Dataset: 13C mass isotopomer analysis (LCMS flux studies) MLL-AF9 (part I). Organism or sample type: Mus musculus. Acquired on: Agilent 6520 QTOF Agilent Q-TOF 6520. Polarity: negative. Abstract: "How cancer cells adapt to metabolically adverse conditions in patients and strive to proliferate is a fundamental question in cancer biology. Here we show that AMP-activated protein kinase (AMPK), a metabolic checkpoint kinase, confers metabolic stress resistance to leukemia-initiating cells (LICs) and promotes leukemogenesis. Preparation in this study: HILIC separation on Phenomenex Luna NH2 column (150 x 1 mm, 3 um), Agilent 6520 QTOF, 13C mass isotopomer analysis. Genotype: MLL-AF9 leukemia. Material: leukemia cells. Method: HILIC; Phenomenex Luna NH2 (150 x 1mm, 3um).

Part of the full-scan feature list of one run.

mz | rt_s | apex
599.526 | 90 | 1.5e3
773.153 | 90 | 1.3e3
401.045 | 90 | 1.3e3
644.593 | 90 | 1.2e3
473.217 | 91 | 4.7e3
409.261 | 91 | 3.9e3
431.297 | 91 | 1.9e3
263.050 | 92 | 1.2e3
330.081 | 93 | 3.3e3
332.094 | 93 | 1.9e3
500.242 | 93 | 1.4e3
423.095 | 94 | 4.1e3
431.173 | 94 | 2.6e3
306.073 | 94 | 2.3e3
261.055 | 94 | 2.1e3
316.064 | 94 | 2.0e3
215.033 | 94 | 1.8e3
517.268 | 94 | 1.8e3
356.994 | 94 | 1.7e3
450.100 | 94 | 1.6e3
543.277 | 94 | 1.5e3
343.103 | 94 | 1.4e3
391.121 | 94 | 1.2e3
339.035 | 94 | 1.2e3
330.918 | 95 | 4.7e3
347.089 | 95 | 4.1e3
259.919 | 95 | 3.2e3
317.091 | 95 | 3.2e3
389.122 | 95 | 2.9e3
276.047 | 95 | 2.7e3
288.067 | 95 | 2.5e3
304.064 | 95 | 2.0e3
333.105 | 95 | 2.0e3
424.102 | 95 | 2.0e3
173.956 | 95 | 1.9e3
374.141 | 95 | 1.9e3
215.030 | 95 | 1.9e3
195.032 | 95 | 1.9e3
425.090 | 95 | 1.8e3
502.249 | 95 | 1.8e3
174.953 | 95 | 1.7e3
415.175 | 95 | 1.7e3
501.256 | 95 | 1.6e3
433.173 | 95 | 1.5e3
390.129 | 96 | 3.1e3
314.904 | 96 | 2.6e3
162.838 | 96 | 2.5e3
276.930 | 96 | 2.4e3
161.840 | 96 | 2.3e3
260.918 | 96 | 2.2e3
311.908 | 96 | 2.0e3
313.905 | 96 | 1.8e3
209.932 | 96 | 1.7e3
305.075 | 96 | 1.2e3
257.819 | 96 | 1.2e3
136.935 | 97 | 3.4e3
372.134 | 97 | 2.3e3
364.887 | 97 | 2.1e3
196.902 | 97 | 1.9e3
503.263 | 97 | 1.9e3
197.806 | 97 | 1.8e3
360.139 | 97 | 1.4e3
329.921 | 97 | 1.2e3
358.155 | 97 | 1.2e3
233.923 | 98 | 4.9e3
336.897 | 98 | 4.9e3
234.921 | 98 | 4.7e3
257.923 | 98 | 4.1e3
470.253 | 98 | 3.4e3
670.219 | 98 | 3.1e3
292.890 | 98 | 2.9e3
141.016 | 98 | 2.8e3
214.913 | 98 | 2.6e3
303.076 | 98 | 2.5e3
159.844 | 98 | 2.5e3
128.893 | 98 | 2.3e3
270.938 | 98 | 2.3e3
130.888 | 98 | 2.1e3
503.270 | 98 | 2.1e3
310.900 | 98 | 2.0e3
486.248 | 98 | 2.0e3
315.111 | 98 | 1.2e3
168.912 | 98 | 1.2e3
519.264 | 98 | 1.2e3
192.957 | 99 | 4.0e3
636.244 | 99 | 3.5e3
487.280 | 99 | 2.9e3
160.840 | 99 | 2.6e3
472.243 | 99 | 2.1e3
640.279 | 99 | 1.9e3
134.892 | 99 | 1.9e3
335.901 | 99 | 1.5e3
527.276 | 99 | 1.4e3
417.182 | 99 | 1.3e3
174.988 | 99 | 1.2e3
679.545 | 100 | 3.1e3
195.809 | 100 | 1.4e3
194.952 | 100 | 1.3e3
724.487 | 101 | 2.5e3
148.862 | 101 | 2.1e3
471.252 | 103 | 2.8e3
501.262 | 103 | 2.2e3
496.251 | 103 | 1.9e3
469.221 | 103 | 1.6e3
648.264 | 104 | 3.0e3
684.238 | 104 | 2.9e3
472.248 | 104 | 2.2e3
621.321 | 104 | 1.9e3
458.218 | 104 | 1.3e3
543.284 | 104 | 1.2e3
647.130 | 104 | 1.2e3
723.594 | 105 | 4.6e3
321.075 | 105 | 1.2e3
517.276 | 106 | 2.0e3
695.564 | 106 | 1.5e3
488.272 | 106 | 1.4e3
401.197 | 106 | 1.3e3
661.369 | 106 | 1.3e3
513.290 | 107 | 2.1e3
529.288 | 107 | 1.8e3
496.258 | 107 | 1.6e3
697.337 | 107 | 1.4e3
444.237 | 107 | 1.4e3
571.314 | 108 | 1.9e3
674.267 | 108 | 1.7e3
441.279 | 108 | 1.6e3
385.256 | 108 | 1.4e3
606.485 | 108 | 1.4e3
459.330 | 108 | 1.4e3
416.308 | 109 | 3.3e3
343.170 | 109 | 2.3e3
470.307 | 109 | 2.0e3
381.250 | 109 | 1.8e3
371.279 | 109 | 1.8e3
412.268 | 109 | 1.6e3
516.292 | 109 | 1.6e3
531.291 | 109 | 1.4e3
413.252 | 110 | 3.3e3
531.299 | 110 | 1.9e3
343.166 | 110 | 1.8e3
314.080 | 110 | 1.6e3
466.307 | 110 | 1.2e3
572.312 | 110 | 1.2e3
607.286 | 111 | 4.1e3
515.281 | 111 | 3.3e3
585.340 | 111 | 2.3e3
297.243 | 111 | 1.8e3
645.128 | 111 | 1.7e3
437.289 | 112 | 3.7e3
392.289 | 112 | 3.3e3
375.275 | 112 | 3.2e3
463.324 | 112 | 3.0e3
530.299 | 112 | 2.5e3
361.259 | 112 | 1.7e3
459.336 | 112 | 1.6e3
533.123 | 112 | 1.5e3
834.608 | 112 | 1.5e3
242.175 | 112 | 1.3e3
519.109 | 113 | 3.6e3
554.337 | 113 | 1.7e3
767.549 | 113 | 1.6e3
719.155 | 113 | 1.5e3
721.149 | 113 | 1.4e3
809.581 | 113 | 1.2e3
466.301 | 113 | 1.2e3
818.489 | 114 | 4.6e3
452.173 | 114 | 3.8e3
778.575 | 114 | 2.9e3
61.018 | 114 | 2.9e3
724.489 | 114 | 2.0e3
509.352 | 114 | 1.6e3
580.350 | 114 | 1.5e3
206.162 | 114 | 1.4e3
869.672 | 114 | 1.3e3
556.316 | 114 | 1.2e3
754.568 | 115 | 3.1e3
473.374 | 115 | 2.9e3
793.169 | 115 | 1.3e3
766.537 | 116 | 3.2e3
830.622 | 116 | 3.1e3
793.573 | 116 | 1.6e3
451.309 | 116 | 1.6e3
795.165 | 116 | 1.5e3
464.326 | 116 | 1.3e3
804.604 | 117 | 2.5e3
872.668 | 117 | 1.5e3
756.570 | 117 | 1.5e3
665.308 | 117 | 1.2e3
873.699 | 118 | 2.3e3
871.688 | 118 | 2.1e3
311.294 | 118 | 1.8e3
869.681 | 118 | 1.6e3
489.345 | 118 | 1.4e3
539.316 | 119 | 3.1e3
477.355 | 119 | 2.5e3
461.352 | 119 | 2.3e3
401.322 | 119 | 2.0e3
831.622 | 119 | 2.0e3
874.687 | 119 | 1.8e3
729.422 | 119 | 1.8e3
